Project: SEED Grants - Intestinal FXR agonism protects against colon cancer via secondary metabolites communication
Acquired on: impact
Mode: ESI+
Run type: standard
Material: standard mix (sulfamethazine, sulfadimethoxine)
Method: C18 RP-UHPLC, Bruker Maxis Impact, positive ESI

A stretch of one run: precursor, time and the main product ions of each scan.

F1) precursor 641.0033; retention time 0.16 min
| 602.0181 | 999 |,
| 281.9955 | 327 |,
| 387.0365 | 281 |,
| 567.1524 | 246 |,
| 318.9944 | 231 |,
| 381.3478 | 221 |,
| 135.0042 | 197 |,
| 290.9240 | 195 |,
| 329.9479 | 195 |,
| 541.9909 | 192 |,
| 622.0270 | 192 |,
| 302.8923 | 188 |,
| 437.9182 | 186 |,
| 474.9743 | 186 |,
| 598.2770 | 182 |,
| 415.9792 | 180 |,
| 364.9970 | 173 |,
| 490.9564 | 169 |

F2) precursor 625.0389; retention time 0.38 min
| 622.0291 | 999 |,
| 623.0314 | 385 |,
| 540.0062 | 139 |,
| 477.9903 | 63 |,
| 558.0165 | 46 |,
| 393.9716 | 42 |,
| 541.0087 | 42 |,
| 475.9934 | 38 |,
| 455.9891 | 35 |,
| 413.9762 | 30 |,
| 415.9742 | 24 |,
| 351.9601 | 22 |,
| 331.9514 | 19 |,
| 289.9438 | 16 |,
| 457.9831 | 16 |,
| 559.0191 | 13 |,
| 290.9255 | 12 |,
| 274.9319 | 12 |

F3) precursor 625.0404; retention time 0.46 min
| 622.0283 | 999 |,
| 623.0322 | 351 |,
| 540.0062 | 131 |,
| 477.9879 | 56 |,
| 558.0159 | 49 |,
| 475.9940 | 38 |,
| 541.0100 | 35 |,
| 331.9552 | 32 |,
| 393.9699 | 32 |,
| 413.9782 | 26 |,
| 455.9871 | 25 |,
| 415.9732 | 20 |,
| 478.9890 | 15 |,
| 329.9591 | 13 |,
| 559.0189 | 13 |,
| 289.9438 | 11 |,
| 351.9559 | 11 |

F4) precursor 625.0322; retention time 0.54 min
| 622.0291 | 999 |,
| 623.0316 | 301 |,
| 540.0060 | 122 |,
| 477.9866 | 50 |,
| 558.0176 | 45 |,
| 541.0077 | 42 |,
| 393.9679 | 35 |,
| 475.9945 | 33 |,
| 455.9862 | 31 |,
| 413.9815 | 24 |,
| 351.9593 | 19 |,
| 331.9522 | 17 |,
| 415.9727 | 17 |,
| 289.9422 | 16 |,
| 287.9451 | 13 |,
| 329.9596 | 10 |,
| 476.9961 | 10 |

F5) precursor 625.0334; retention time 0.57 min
| 622.0289 | 999 |,
| 623.0315 | 313 |,
| 540.0066 | 139 |,
| 477.9883 | 48 |,
| 558.0172 | 41 |,
| 393.9694 | 39 |,
| 475.9933 | 33 |,
| 541.0129 | 29 |,
| 455.9825 | 24 |,
| 331.9517 | 24 |,
| 415.9723 | 23 |,
| 351.9584 | 19 |,
| 413.9747 | 18 |,
| 289.9445 | 13 |,
| 559.0221 | 12 |,
| 457.9795 | 12 |,
| 478.9886 | 11 |,
| 394.9706 | 11 |

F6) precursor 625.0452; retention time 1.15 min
| 622.0290 | 999 |,
| 623.0318 | 357 |,
| 540.0053 | 124 |,
| 558.0164 | 53 |,
| 477.9900 | 47 |,
| 541.0099 | 40 |,
| 475.9927 | 37 |,
| 393.9709 | 34 |,
| 455.9879 | 30 |,
| 413.9754 | 22 |,
| 415.9709 | 20 |,
| 351.9587 | 18 |,
| 331.9541 | 17 |,
| 478.9895 | 16 |,
| 559.0222 | 13 |,
| 269.9373 | 12 |

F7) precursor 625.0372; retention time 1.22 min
| 622.0288 | 999 |,
| 623.0322 | 324 |,
| 540.0071 | 146 |,
| 477.9886 | 61 |,
| 541.0098 | 45 |,
| 558.0167 | 40 |,
| 393.9716 | 37 |,
| 475.9935 | 33 |,
| 413.9732 | 30 |,
| 415.9725 | 25 |,
| 331.9580 | 23 |,
| 455.9870 | 22 |,
| 289.9444 | 19 |,
| 478.9916 | 16 |,
| 559.0198 | 15 |,
| 457.9838 | 14 |,
| 351.9598 | 13 |,
| 269.9370 | 13 |

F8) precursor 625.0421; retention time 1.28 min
| 622.0287 | 999 |,
| 623.0314 | 345 |,
| 540.0067 | 149 |,
| 477.9900 | 72 |,
| 558.0165 | 48 |,
| 475.9950 | 42 |,
| 541.0113 | 36 |,
| 415.9749 | 34 |,
| 455.9844 | 34 |,
| 393.9743 | 31 |,
| 331.9543 | 24 |,
| 413.9783 | 23 |,
| 333.9468 | 14 |,
| 269.9396 | 14 |,
| 289.9412 | 12 |,
| 245.9396 | 12 |,
| 559.0176 | 12 |,
| 287.9494 | 12 |

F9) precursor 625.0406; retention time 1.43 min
| 622.0297 | 999 |,
| 623.0320 | 343 |,
| 540.0068 | 152 |,
| 477.9915 | 56 |,
| 541.0098 | 41 |,
| 558.0157 | 39 |,
| 475.9946 | 36 |,
| 393.9700 | 35 |,
| 455.9836 | 35 |,
| 415.9707 | 22 |,
| 413.9774 | 22 |,
| 331.9540 | 18 |,
| 478.9919 | 15 |,
| 351.9628 | 14 |,
| 457.9836 | 13 |,
| 287.9474 | 13 |,
| 559.0212 | 11 |,
| 353.9559 | 11 |

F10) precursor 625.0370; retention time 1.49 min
| 622.0290 | 999 |,
| 623.0324 | 366 |,
| 540.0044 | 141 |,
| 477.9895 | 57 |,
| 558.0146 | 46 |,
| 475.9928 | 42 |,
| 541.0090 | 40 |,
| 393.9697 | 38 |,
| 455.9876 | 33 |,
| 331.9539 | 28 |,
| 413.9782 | 26 |,
| 269.9365 | 18 |,
| 247.9328 | 18 |,
| 289.9413 | 17 |,
| 478.9907 | 15 |,
| 351.9608 | 14 |,
| 395.9649 | 14 |,
| 457.9844 | 13 |

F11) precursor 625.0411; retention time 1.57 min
| 622.0281 | 999 |,
| 623.0319 | 328 |,
| 540.0061 | 135 |,
| 558.0148 | 52 |,
| 477.9889 | 48 |,
| 475.9933 | 36 |,
| 455.9905 | 36 |,
| 393.9689 | 30 |,
| 541.0058 | 30 |,
| 415.9698 | 22 |,
| 413.9779 | 21 |,
| 457.9863 | 18 |,
| 331.9543 | 15 |,
| 373.9644 | 14 |,
| 351.9618 | 14 |,
| 395.9684 | 13 |,
| 290.9253 | 12 |,
| 478.9866 | 12 |

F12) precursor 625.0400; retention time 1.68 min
| 622.0291 | 999 |,
| 623.0312 | 352 |,
| 540.0070 | 131 |,
| 477.9909 | 53 |,
| 541.0089 | 48 |,
| 558.0182 | 48 |,
| 455.9891 | 39 |,
| 475.9926 | 37 |,
| 393.9717 | 35 |,
| 415.9723 | 25 |,
| 331.9520 | 22 |,
| 413.9770 | 18 |,
| 559.0210 | 18 |,
| 269.9389 | 14 |,
| 478.9915 | 13 |,
| 333.9486 | 13 |,
| 329.9581 | 13 |,
| 351.9594 | 11 |

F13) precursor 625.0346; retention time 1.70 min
| 622.0287 | 999 |,
| 623.0314 | 363 |,
| 540.0068 | 136 |,
| 477.9889 | 65 |,
| 558.0164 | 53 |,
| 541.0107 | 47 |,
| 475.9952 | 38 |,
| 393.9699 | 31 |,
| 455.9896 | 28 |,
| 415.9687 | 22 |,
| 413.9771 | 21 |,
| 331.9526 | 18 |,
| 351.9622 | 16 |,
| 457.9803 | 15 |,
| 287.9479 | 14 |,
| 245.9373 | 13 |,
| 478.9947 | 12 |,
| 329.9590 | 11 |

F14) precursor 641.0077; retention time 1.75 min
| 602.0225 | 999 |,
| 316.0051 | 256 |,
| 449.9425 | 250 |,
| 540.0151 | 201 |,
| 603.0172 | 201 |,
| 406.3873 | 199 |,
| 313.9358 | 197 |,
| 158.9654 | 186 |,
| 175.0325 | 179 |,
| 582.0059 | 175 |

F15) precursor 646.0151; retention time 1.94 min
| 644.0089 | 999 |,
| 646.0119 | 106 |,
| 602.0338 | 50 |,
| 219.9942 | 44 |,
| 416.8766 | 42 |,
| 150.0654 | 42 |,
| 378.8465 | 42 |,
| 410.9081 | 42 |,
| 458.7285 | 42 |,
| 470.9801 | 40 |

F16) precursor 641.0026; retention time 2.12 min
| 602.0330 | 999 |,
| 451.9360 | 223 |,
| 402.8791 | 212 |,
| 562.0172 | 205 |,
| 308.9940 | 203 |,
| 371.9766 | 199 |,
| 526.9957 | 192 |,
| 358.8252 | 189 |,
| 582.2877 | 187 |,
| 370.8169 | 182 |,
| 294.0471 | 180 |,
| 511.9464 | 180 |,
| 448.9887 | 175 |,
| 419.9442 | 171 |,
| 177.0358 | 169 |,
| 622.0240 | 166 |,
| 582.0057 | 162 |,
| 285.0328 | 157 |

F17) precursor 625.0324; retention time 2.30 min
| 622.0286 | 999 |,
| 623.0317 | 327 |,
| 540.0057 | 149 |,
| 477.9889 | 56 |,
| 558.0186 | 46 |,
| 393.9717 | 42 |,
| 475.9911 | 34 |,
| 455.9891 | 32 |,
| 541.0078 | 32 |,
| 331.9539 | 30 |,
| 413.9764 | 23 |,
| 415.9698 | 21 |,
| 478.9991 | 17 |,
| 289.9439 | 16 |,
| 457.9854 | 12 |,
| 351.9599 | 12 |,
| 559.0184 | 12 |

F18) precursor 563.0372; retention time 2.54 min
| 293.0128 | 999 |,
| 294.0151 | 159 |,
| 363.0087 | 104 |,
| 311.0222 | 84 |,
| 156.0114 | 68 |,
| 271.0294 | 57 |,
| 295.0096 | 50 |,
| 345.0025 | 43 |,
| 279.0929 | 34 |,
| 308.9825 | 30 |,
| 364.0146 | 27 |,
| 326.9889 | 26 |,
| 204.0446 | 20 |,
| 280.0892 | 19 |,
| 116.0244 | 18 |,
| 273.0277 | 17 |,
| 158.0111 | 16 |,
| 328.9805 | 15 |

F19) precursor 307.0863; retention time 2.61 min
| 241.1088 | 999 |,
| 204.0440 | 973 |,
| 124.0868 | 944 |,
| 123.0801 | 682 |,
| 307.0834 | 606 |,
| 136.0388 | 477 |,
| 120.0443 | 441 |,
| 213.1124 | 389 |,
| 184.0067 | 301 |,
| 242.1104 | 251 |,
| 205.0491 | 237 |,
| 108.0483 | 225 |,
| 186.0340 | 209 |,
| 93.0371 | 197 |,
| 138.0533 | 184 |,
| 125.0929 | 167 |,
| 96.0685 | 160 |,
| 148.0513 | 143 |

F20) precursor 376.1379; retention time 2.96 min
| 226.0860 | 999 |,
| 198.0908 | 761 |,
| 214.0875 | 253 |,
| 254.0832 | 176 |,
| 227.0892 | 153 |,
| 199.0927 | 111 |,
| 358.9886 | 103 |,
| 228.1002 | 89 |,
| 300.1245 | 80 |,
| 215.0904 | 51 |,
| 332.1525 | 47 |,
| 170.0937 | 36 |,
| 255.0902 | 27 |,
| 200.1007 | 24 |,
| 270.0792 | 23 |,
| 322.9675 | 23 |,
| 340.9797 | 23 |,
| 272.0867 | 21 |

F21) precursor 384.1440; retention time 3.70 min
| 384.1424 | 999 |,
| 354.1287 | 141 |,
| 324.0884 | 136 |,
| 356.1114 | 136 |,
| 194.9816 | 81 |,
| 308.1253 | 79 |,
| 275.9114 | 74 |,
| 324.1243 | 65 |,
| 336.1248 | 63 |,
| 317.1873 | 62 |,
| 352.1061 | 62 |,
| 278.0806 | 60 |,
| 262.0863 | 57 |,
| 143.9995 | 56 |,
| 336.3151 | 55 |,
| 283.9300 | 53 |,
| 230.0583 | 52 |,
| 283.9597 | 49 |

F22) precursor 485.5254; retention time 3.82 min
| 385.0499 | 999 |,
| 311.0806 | 539 |,
| 367.0387 | 253 |,
| 349.0288 | 235 |,
| 386.0515 | 206 |,
| 312.0834 | 148 |,
| 156.0785 | 141 |,
| 403.0607 | 134 |,
| 245.1048 | 102 |,
| 108.0436 | 86 |,
| 370.0173 | 79 |,
| 387.0467 | 78 |,
| 218.0205 | 73 |,
| 156.0115 | 72 |,
| 368.0396 | 67 |,
| 331.9506 | 44 |,
| 330.0567 | 40 |,
| 313.0806 | 36 |

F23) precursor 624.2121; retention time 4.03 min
| 622.0291 | 999 |,
| 540.0059 | 138 |,
| 477.9889 | 51 |,
| 558.0164 | 48 |,
| 475.9948 | 34 |,
| 393.9691 | 32 |,
| 455.9867 | 25 |,
| 413.9763 | 21 |,
| 541.0091 | 18 |,
| 415.9739 | 17 |,
| 331.9547 | 16 |,
| 351.9594 | 14 |,
| 457.9854 | 11 |

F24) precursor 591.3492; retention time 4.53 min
| 278.1902 | 999 |,
| 279.1934 | 205 |,
| 233.1320 | 199 |,
| 191.0852 | 35 |,
| 234.1356 | 31 |,
| 117.0702 | 26 |,
| 105.0696 | 16 |,
| 280.1961 | 14 |,
| 218.1088 | 14 |,
| 155.0872 | 12 |,
| 205.0998 | 11 |

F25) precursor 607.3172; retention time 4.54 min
| 278.1896 | 999 |,
| 233.1312 | 254 |,
| 279.1922 | 142 |,
| 117.0685 | 33 |,
| 234.1362 | 27 |,
| 191.0853 | 26 |,
| 295.0054 | 23 |,
| 280.1994 | 21 |,
| 359.2466 | 20 |,
| 278.3472 | 18 |,
| 333.9896 | 18 |,
| 91.0564 | 15 |,
| 556.2338 | 15 |,
| 582.9730 | 15 |,
| 244.9015 | 14 |,
| 264.0203 | 13 |,
| 362.0617 | 13 |,
| 210.0451 | 12 |

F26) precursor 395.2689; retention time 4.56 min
| 118.0850 | 999 |,
| 278.1927 | 147 |,
| 233.1321 | 98 |,
| 118.1103 | 81 |,
| 311.9416 | 61 |,
| 234.1350 | 55 |,
| 193.9886 | 54 |,
| 208.0694 | 49 |,
| 279.1930 | 44 |,
| 149.0325 | 42 |,
| 208.0247 | 41 |,
| 259.9047 | 41 |,
| 272.0179 | 39 |,
| 236.9533 | 38 |,
| 224.9285 | 37 |,
| 137.0095 | 37 |,
| 352.0396 | 36 |,
| 247.0871 | 35 |

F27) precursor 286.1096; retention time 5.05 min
| 268.0955 | 999 |,
| 212.1039 | 323 |,
| 269.0999 | 260 |,
| 184.1126 | 237 |,
| 233.1003 | 74 |,
| 128.9815 | 73 |,
| 240.1004 | 71 |,
| 121.1014 | 67 |,
| 284.2943 | 65 |,
| 194.8817 | 63 |,
| 197.0463 | 63 |,
| 267.0363 | 63 |,
| 213.1098 | 62 |,
| 269.1668 | 61 |,
| 206.9966 | 57 |,
| 185.1137 | 52 |,
| 198.9592 | 52 |,
| 233.0680 | 52 |

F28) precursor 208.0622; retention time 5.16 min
| 184.1128 | 999 |,
| 185.1150 | 207 |,
| 154.0637 | 55 |,
| 98.9898 | 45 |,
| 130.0750 | 43 |,
| 167.0750 | 43 |,
| 152.0617 | 36 |,
| 128.0645 | 36 |,
| 193.0523 | 36 |,
| 167.0962 | 33 |,
| 168.0805 | 33 |,
| 117.0550 | 32 |,
| 191.0552 | 28 |,
| 103.0621 | 28 |,
| 124.1087 | 27 |,
| 129.0361 | 27 |,
| 150.0223 | 27 |,
| 145.0207 | 26 |

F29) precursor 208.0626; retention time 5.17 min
| 184.1102 | 999 |,
| 156.0828 | 188 |,
| 183.1004 | 146 |,
| 140.0026 | 139 |,
| 168.9238 | 122 |,
| 181.0376 | 122 |,
| 135.0047 | 116 |,
| 161.0479 | 113 |,
| 165.0048 | 113 |

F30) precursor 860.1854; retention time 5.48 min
| 239.1590 | 999 |,
| 644.0133 | 940 |,
| 136.0740 | 209 |,
| 645.0144 | 148 |,
| 240.1645 | 91 |,
| 159.0900 | 82 |,
| 773.7142 | 75 |,
| 597.5898 | 69 |,
| 499.8560 | 66 |,
| 828.4982 | 65 |,
| 120.0057 | 64 |,
| 740.6701 | 64 |,
| 201.1264 | 62 |,
| 175.0928 | 61 |,
| 655.3642 | 59 |,
| 231.1013 | 59 |,
| 174.0186 | 58 |,
| 530.2854 | 57 |
